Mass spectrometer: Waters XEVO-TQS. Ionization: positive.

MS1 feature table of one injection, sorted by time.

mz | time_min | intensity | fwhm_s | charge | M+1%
147.834 | 9.23 | 6.7e7 | 14 | - | -
147.642 | 9.23 | 6.3e7 | 6 | - | -
147.770 | 9.23 | 6.2e7 | 14 | - | -
147.514 | 9.23 | 6.0e7 | 14 | - | -
147.578 | 9.23 | 5.8e7 | 14 | - | -
326.807 | 9.23 | 4.0e7 | 8 | - | -
327.064 | 9.23 | 3.7e7 | 8 | - | -
326.871 | 9.23 | 3.7e7 | 8 | - | -
327.000 | 9.23 | 3.7e7 | 10 | - | -
174.025 | 9.26 | 8.1e7 | 8 | - | -
173.897 | 9.26 | 7.8e7 | 8 | - | -
173.961 | 9.26 | 7.4e7 | 8 | - | -
173.833 | 9.26 | 7.0e7 | 8 | - | -
172.360 | 9.26 | 7.0e7 | 8 | - | -
173.769 | 9.26 | 6.7e7 | 8 | - | -
174.153 | 9.26 | 6.7e7 | 8 | - | -
174.217 | 9.26 | 6.4e7 | 8 | - | -
174.089 | 9.26 | 6.3e7 | 8 | - | -
173.705 | 9.26 | 6.2e7 | 8 | - | -
173.641 | 9.26 | 5.8e7 | 8 | - | -
173.577 | 9.26 | 5.3e7 | 8 | - | -
174.281 | 9.26 | 5.0e7 | 8 | - | -
173.513 | 9.26 | 5.0e7 | 8 | - | -
700.063 | 9.26 | 4.7e7 | 29 | - | -
699.935 | 9.26 | 4.6e7 | 24 | - | -
327.128 | 9.26 | 4.2e7 | 8 | - | -
424.001 | 9.26 | 4.1e7 | 8 | - | -
423.937 | 9.26 | 4.0e7 | 8 | - | -
423.809 | 9.26 | 3.9e7 | 8 | - | -
421.760 | 9.26 | 3.9e7 | 8 | - | -
421.952 | 9.26 | 3.8e7 | 8 | - | -
423.745 | 9.26 | 3.8e7 | 10 | - | -
421.888 | 9.26 | 3.8e7 | 8 | - | -
421.824 | 9.26 | 3.7e7 | 8 | - | -
423.873 | 9.26 | 3.6e7 | 8 | - | -
423.681 | 9.26 | 3.6e7 | 8 | - | -
421.504 | 9.26 | 3.4e7 | 8 | - | -
423.489 | 9.26 | 3.4e7 | 8 | - | -
421.696 | 9.26 | 3.3e7 | 10 | - | -
423.553 | 9.26 | 3.2e7 | 8 | - | -
421.568 | 9.26 | 3.2e7 | 8 | - | -
424.129 | 9.26 | 3.0e7 | 8 | - | -
422.080 | 9.26 | 3.0e7 | 8 | - | -
699.551 | 9.30 | 5.9e7 | 6 | - | -
697.823 | 9.30 | 5.7e7 | 6 | - | -
697.759 | 9.30 | 5.6e7 | 6 | - | -
699.999 | 9.30 | 5.4e7 | 29 | - | -
697.887 | 9.30 | 5.2e7 | 6 | - | -
697.695 | 9.30 | 5.2e7 | 6 | - | -
697.503 | 9.30 | 5.1e7 | 6 | - | -
699.807 | 9.30 | 5.0e7 | 6 | - | -
699.743 | 9.30 | 5.0e7 | 6 | - | -
699.423 | 9.30 | 5.0e7 | 6 | - | -
699.359 | 9.30 | 4.9e7 | 6 | - | -
697.951 | 9.30 | 4.9e7 | 6 | - | -
697.631 | 9.30 | 4.9e7 | 6 | - | -
697.567 | 9.30 | 4.9e7 | 6 | - | -
697.439 | 9.30 | 4.9e7 | 6 | - | -
699.295 | 9.30 | 4.3e7 | 6 | - | -
698.527 | 9.30 | 4.3e7 | 6 | - | -
698.463 | 9.30 | 4.3e7 | 6 | - | -
697.375 | 9.30 | 4.0e7 | 6 | - | -
699.167 | 9.30 | 3.7e7 | 6 | - | -
698.335 | 9.30 | 3.6e7 | 6 | - | -
265.914 | 9.33 | 4.6e7 | 8 | - | -
265.850 | 9.33 | 4.5e7 | 6 | - | -
266.042 | 9.33 | 4.2e7 | 8 | - | -
265.786 | 9.33 | 4.2e7 | 8 | - | -
265.978 | 9.33 | 4.1e7 | 8 | - | -
265.722 | 9.33 | 4.0e7 | 8 | - | -
265.594 | 9.33 | 3.8e7 | 8 | - | -
265.658 | 9.33 | 3.7e7 | 8 | - | -
267.899 | 9.33 | 3.7e7 | 8 | - | -
267.835 | 9.33 | 3.4e7 | 8 | - | -
265.530 | 9.33 | 3.4e7 | 8 | - | -
265.402 | 9.33 | 3.3e7 | 8 | - | -
266.107 | 9.33 | 3.3e7 | 8 | - | -
265.466 | 9.33 | 3.2e7 | 8 | - | -
267.579 | 9.33 | 3.2e7 | 8 | - | -
267.707 | 9.33 | 3.1e7 | 8 | - | -
266.171 | 9.33 | 3.1e7 | 8 | - | -
267.643 | 9.33 | 3.0e7 | 8 | - | -
267.771 | 9.33 | 3.0e7 | 8 | - | -
267.963 | 9.33 | 2.7e7 | 10 | - | -
267.515 | 9.33 | 2.6e7 | 8 | - | -
268.028 | 9.33 | 2.5e7 | 10 | - | -
267.451 | 9.33 | 2.2e7 | 8 | - | -
166.789 | 9.36 | 1.0e8 | 8 | - | -
125.548 | 9.36 | 1.0e8 | 8 | - | -
126.253 | 9.36 | 1.0e8 | 8 | - | -
166.853 | 9.36 | 9.7e7 | 8 | - | -
167.173 | 9.36 | 9.5e7 | 8 | - | -
166.661 | 9.36 | 9.2e7 | 8 | - | -
167.237 | 9.36 | 8.9e7 | 8 | - | -
166.597 | 9.36 | 8.3e7 | 8 | - | -
141.686 | 9.40 | 4.9e7 | 10 | - | -
182.990 | 9.40 | 4.7e7 | 12 | - | -
183.118 | 9.40 | 4.4e7 | 10 | - | -
182.478 | 9.40 | 2.4e7 | 10 | - | -
154.750 | 9.40 | 2.0e7 | 6 | - | -
113.829 | 9.40 | 1.6e7 | 8 | - | -
114.149 | 9.40 | 1.4e7 | 6 | - | -
113.765 | 9.40 | 1.4e7 | 8 | - | -
114.277 | 9.40 | 1.1e7 | 6 | - | -
234.090 | 9.47 | 2.8e7 | 10 | - | -
178.060 | 9.47 | 6.4e6 | 12 | - | -
233.642 | 9.50 | 2.8e7 | 10 | - | -
233.770 | 9.50 | 2.7e7 | 10 | - | -
233.898 | 9.50 | 2.7e7 | 10 | - | -
233.578 | 9.50 | 2.6e7 | 8 | - | -
236.139 | 9.50 | 2.6e7 | 10 | - | -
235.883 | 9.50 | 2.5e7 | 10 | - | -
235.947 | 9.50 | 2.5e7 | 10 | - | -
235.755 | 9.50 | 2.4e7 | 10 | - | -
235.819 | 9.50 | 2.3e7 | 10 | - | -
235.627 | 9.50 | 2.3e7 | 8 | - | -
236.075 | 9.50 | 2.1e7 | 10 | - | -
236.203 | 9.50 | 1.9e7 | 10 | - | -
236.267 | 9.50 | 1.1e7 | 12 | - | -
224.357 | 9.50 | 4.5e6 | 8 | - | -
182.094 | 9.50 | 4.3e6 | 16 | - | -
194.901 | 9.50 | 3.3e6 | 18 | - | -
194.837 | 9.50 | 3.1e6 | 14 | - | -
222.244 | 9.53 | 4.9e6 | 10 | - | -
224.037 | 9.53 | 4.6e6 | 27 | - | -
223.781 | 9.53 | 3.9e6 | 22 | - | -
170.759 | 9.53 | 3.8e6 | 8 | - | -
221.027 | 9.53 | 3.6e6 | 20 | - | -
182.030 | 9.53 | 3.3e6 | 14 | - | -
222.436 | 9.53 | 3.2e6 | 14 | - | -
227.239 | 9.53 | 3.2e6 | 8 | - | -
222.820 | 9.57 | 2.7e6 | 12 | - | -
220.835 | 9.57 | 2.5e6 | 12 | - | -
101.277 | 9.60 | 2.6e6 | 14 | - | -
220.963 | 9.60 | 2.4e6 | 10 | - | -
68.487 | 9.60 | 2.4e6 | 14 | - | -
111.716 | 9.64 | 5.8e6 | 18 | - | -
118.056 | 9.64 | 3.2e6 | 20 | - | -
128.238 | 9.67 | 8.7e6 | 8 | - | -
125.740 | 9.67 | 8.4e6 | 10 | - | -
125.869 | 9.67 | 8.2e6 | 8 | - | -
126.061 | 9.67 | 7.9e6 | 8 | - | -
125.933 | 9.67 | 7.7e6 | 6 | - | -
122.282 | 9.67 | 4.4e6 | 8 | - | -
128.430 | 9.67 | 4.3e6 | 16 | - | -
112.292 | 9.67 | 3.6e6 | 16 | - | -
126.957 | 9.67 | 2.9e6 | 14 | - | -
121.962 | 9.67 | 2.7e6 | 16 | - | -
127.149 | 9.67 | 2.5e6 | 12 | - | -
128.622 | 9.67 | 2.5e6 | 18 | - | -
179.084 | 9.67 | 2.1e6 | 14 | - | -
111.075 | 9.70 | 2.0e7 | 18 | - | -
111.331 | 9.70 | 1.6e7 | 16 | - | -
110.627 | 9.70 | 8.8e6 | 22 | - | -
111.844 | 9.70 | 8.6e6 | 12 | - | -
111.908 | 9.70 | 8.3e6 | 16 | - | -
111.972 | 9.70 | 8.1e6 | 16 | - | -
111.652 | 9.70 | 7.1e6 | 16 | - | -
112.036 | 9.70 | 6.4e6 | 16 | - | -
111.588 | 9.70 | 4.1e6 | 18 | - | -
110.499 | 9.70 | 2.9e6 | 16 | - | -
150.267 | 9.70 | 2.1e6 | 20 | - | -
176.779 | 9.70 | 1.9e6 | 10 | - | -
221.155 | 9.74 | 3.3e6 | 18 | - | -
140.277 | 9.74 | 3.0e6 | 12 | - | -
109.218 | 9.74 | 2.1e6 | 14 | - | -
111.267 | 9.77 | 1.8e7 | 12 | - | -
110.947 | 9.77 | 1.7e7 | 22 | - | -
111.139 | 9.77 | 1.6e7 | 22 | - | -
111.011 | 9.77 | 1.6e7 | 20 | - | -
111.203 | 9.77 | 1.5e7 | 18 | - | -
111.396 | 9.77 | 1.1e7 | 18 | - | -
111.524 | 9.77 | 4.3e6 | 12 | - | -
113.189 | 9.77 | 4.3e6 | 20 | - | -
194.261 | 9.77 | 3.5e6 | 27 | - | -
155.775 | 9.77 | 2.3e6 | 14 | - | -
126.829 | 9.77 | 2.0e6 | 18 | - | -
130.992 | 9.81 | 3.3e7 | 8 | - | -
130.928 | 9.81 | 3.1e7 | 12 | - | -
130.800 | 9.81 | 3.1e7 | 10 | - | -
130.864 | 9.81 | 2.9e7 | 10 | - | -
130.736 | 9.81 | 2.9e7 | 8 | - | -
130.672 | 9.81 | 2.2e7 | 16 | - | -
130.608 | 9.81 | 1.8e7 | 10 | - | -
110.883 | 9.81 | 1.6e7 | 22 | - | -
130.543 | 9.81 | 1.5e7 | 8 | - | -
110.755 | 9.81 | 1.2e7 | 22 | - | -
112.356 | 9.81 | 5.2e6 | 16 | - | -
189.330 | 9.84 | 4.5e6 | 22 | - | -
